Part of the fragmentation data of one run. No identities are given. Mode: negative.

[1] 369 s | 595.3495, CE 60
50.9336 45
60.0728 48
61.9869 100
67.9816 47
74.9028 50
173.7900 47
413.8989 66

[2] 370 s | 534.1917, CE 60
61.9868 100
165.9057 40
239.2237 39
267.0111 38
295.0684 46
299.2097 42

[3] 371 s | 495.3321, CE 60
78.9576 18
79.9558 7
80.9637 100
95.9510 3
96.9585 19
149.1802 4
186.1405 3
213.9103 3
344.2019 3
449.3358 3

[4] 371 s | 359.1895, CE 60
50.4313 2
64.8633 2
79.9558 100
92.3418 5
140.9678 3
155.2086 3

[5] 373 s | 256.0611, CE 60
65.0380 3
72.0405 1
92.0491 100
93.0330 43
94.0363 1

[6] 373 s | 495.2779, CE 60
54.9194 2
56.0772 2
78.9574 15
79.9557 15
80.9636 100
96.9585 13
462.7069 3

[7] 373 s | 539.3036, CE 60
61.9867 40
74.9288 6
79.9559 100
83.0488 7
95.9511 8
96.9585 85
196.8221 6
222.0902 8
236.0297 8
372.3111 8

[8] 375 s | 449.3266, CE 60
51.3958 34
51.9479 38
81.7755 42
92.3432 100
93.0460 38
102.3720 40
246.9160 42

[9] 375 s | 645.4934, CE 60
61.9868 100
115.9124 51
116.0801 43
171.8851 47
238.1459 50
318.8855 58
359.7391 52
555.2717 52

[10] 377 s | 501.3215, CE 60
58.0085 19
61.9868 100
65.8871 25
96.9587 24
290.9582 20

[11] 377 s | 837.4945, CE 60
61.0038 70
170.8019 98
469.3221 96
520.9461 95
603.5862 100

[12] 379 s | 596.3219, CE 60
70.8838 9
104.0490 10
118.0287 15
125.0284 9
132.0443 46
147.0321 11
160.0394 100
162.0553 22
226.0776 9
245.1124 9

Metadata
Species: Rattus norvegicus
Acquired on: Thermo Q Exactive Orbitrap
Preparation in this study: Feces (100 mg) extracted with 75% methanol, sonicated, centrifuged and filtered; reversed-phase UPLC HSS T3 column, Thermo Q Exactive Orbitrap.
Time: 2 weeks
Treatment: Rhododendron molle extract
Dose: 0.315 g/kg body weight
Material: feces
Health: CCl4-induced liver fibrosis
Dataset: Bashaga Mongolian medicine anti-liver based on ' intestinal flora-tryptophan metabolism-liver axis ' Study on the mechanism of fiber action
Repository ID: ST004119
